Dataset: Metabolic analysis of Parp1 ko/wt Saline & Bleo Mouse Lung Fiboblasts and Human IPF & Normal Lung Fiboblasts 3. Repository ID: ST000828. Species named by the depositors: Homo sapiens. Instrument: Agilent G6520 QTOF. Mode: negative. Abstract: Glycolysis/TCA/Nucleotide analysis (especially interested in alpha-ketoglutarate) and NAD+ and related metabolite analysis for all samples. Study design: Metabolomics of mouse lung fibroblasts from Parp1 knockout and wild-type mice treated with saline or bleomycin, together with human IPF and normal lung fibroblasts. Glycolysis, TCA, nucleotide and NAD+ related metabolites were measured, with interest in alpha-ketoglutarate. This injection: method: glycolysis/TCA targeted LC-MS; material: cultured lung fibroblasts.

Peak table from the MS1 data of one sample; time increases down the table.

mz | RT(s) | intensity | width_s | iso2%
1063.021 | 876 | 7.1e2 | 63 | -
1034.987 | 877 | 6.0e2 | 60 | -
513.294 | 877 | 5.4e2 | 26 | -
195.032 | 878 | 7.9e2 | 17 | -
193.050 | 879 | 9.0e2 | 9 | -
116.928 | 879 | 5.3e2 | 14 | -
192.959 | 880 | 7.0e2 | 7 | -
255.822 | 880 | 6.0e2 | 7 | -
253.214 | 881 | 6.3e2 | 18 | -
233.919 | 882 | 5.4e2 | 12 | -
281.247 | 883 | 8.5e2 | 36 | -
269.245 | 883 | 5.8e2 | 5 | -
176.044 | 884 | 6.5e2 | 26 | -
472.252 | 884 | 6.3e2 | 30 | -
199.169 | 884 | 6.2e2 | 18 | -
212.928 | 885 | 7.0e2 | 20 | -
158.080 | 885 | 5.6e2 | 16 | -
195.810 | 886 | 1.0e3 | 101 | -
135.893 | 886 | 9.2e2 | 22 | -
235.176 | 886 | 7.1e2 | 11 | -
388.128 | 886 | 5.1e2 | 8 | -
253.217 | 887 | 6.5e2 | 14 | -
209.934 | 888 | 1.0e3 | 57 | -
255.820 | 888 | 5.8e2 | 50 | -
513.295 | 888 | 5.5e2 | 11 | -
693.971 | 889 | 5.5e2 | 22 | -
146.044 | 890 | 7.2e2 | 13 | -
329.089 | 890 | 5.4e2 | 6 | -
271.156 | 891 | 4.9e2 | 20 | -
195.034 | 892 | 9.7e2 | 18 | -
312.905 | 893 | 6.2e2 | 36 | -
115.077 | 894 | 1.0e3 | 11 | -
143.106 | 895 | 1.1e3 | 113 | -
330.920 | 895 | 6.4e2 | 15 | -
663.342 | 895 | 5.1e2 | 24 | -
233.922 | 895 | 6.2e2 | 11 | -
635.353 | 896 | 7.3e2 | 42 | -
417.071 | 896 | 5.7e2 | 38 | -
489.279 | 897 | 7.5e2 | 35 | -
250.038 | 897 | 6.3e2 | 7 | -
513.301 | 897 | 6.3e2 | 6 | -
130.086 | 897 | 6.0e2 | 42 | -
211.933 | 897 | 5.5e2 | 8 | -
269.244 | 898 | 5.5e2 | 20 | -
209.064 | 899 | 5.1e2 | 17 | -
316.062 | 900 | 7.8e2 | 46 | -
192.955 | 900 | 5.5e2 | 10 | -
176.047 | 901 | 8.7e2 | 11 | -
444.236 | 901 | 4.9e2 | 23 | -
171.138 | 902 | 8.7e2 | 13 | -
327.018 | 902 | 7.1e2 | 20 | -
276.050 | 903 | 6.5e2 | 34 | -
271.157 | 903 | 5.6e2 | 8 | -
212.928 | 904 | 6.0e2 | 15 | -
168.043 | 905 | 7.2e2 | 27 | -
329.092 | 905 | 5.3e2 | 16 | -
116.927 | 906 | 6.1e2 | 16 | -
364.890 | 906 | 5.3e2 | 26 | -
263.049 | 907 | 8.8e2 | 9 | -
388.126 | 907 | 5.8e2 | 8 | -
235.176 | 907 | 5.8e2 | 12 | -
960.996 | 907 | 5.2e2 | 10 | -
728.996 | 907 | 5.0e2 | 16 | -
92.927 | 908 | 5.3e2 | 35 | -
270.936 | 909 | 8.1e2 | 8 | -
265.146 | 909 | 5.8e2 | 8 | -
250.036 | 909 | 5.3e2 | 13 | -
292.890 | 909 | 5.0e2 | 13 | -
305.022 | 910 | 1.0e3 | 11 | -
581.955 | 910 | 8.2e2 | 23 | -
978.973 | 910 | 7.2e2 | 26 | -
909.054 | 910 | 6.6e2 | 48 | -
939.998 | 910 | 6.5e2 | 35 | -
159.843 | 910 | 6.5e2 | 7 | -
989.017 | 910 | 5.3e2 | 8 | -
121.031 | 911 | 9.8e2 | 34 | -
168.041 | 911 | 7.4e2 | 8 | -
195.031 | 912 | 8.6e2 | 20 | -
162.838 | 912 | 7.7e2 | 66 | -
287.908 | 912 | 5.1e2 | 15 | -
132.898 | 913 | 5.2e2 | 22 | -
208.069 | 913 | 5.2e2 | 13 | -
472.250 | 915 | 6.6e2 | 33 | -
388.131 | 915 | 5.9e2 | 8 | -
515.289 | 915 | 5.5e2 | 8 | -
171.133 | 916 | 9.8e2 | 9 | -
130.088 | 916 | 8.8e2 | 12 | -
882.021 | 916 | 7.2e2 | 7 | -
116.926 | 916 | 7.0e2 | 9 | -
341.026 | 916 | 5.2e2 | 19 | -
433.291 | 916 | 5.1e2 | 10 | -
253.218 | 918 | 6.5e2 | 25 | -
1177.242 | 918 | 5.5e2 | 10 | -
1034.989 | 919 | 6.0e2 | 84 | -
208.073 | 919 | 5.8e2 | 5 | -
161.841 | 919 | 5.5e2 | 89 | -
299.004 | 919 | 5.1e2 | 20 | -
276.047 | 920 | 8.5e2 | 47 | -
287.912 | 920 | 7.5e2 | 13 | -
635.358 | 921 | 7.1e2 | 22 | -
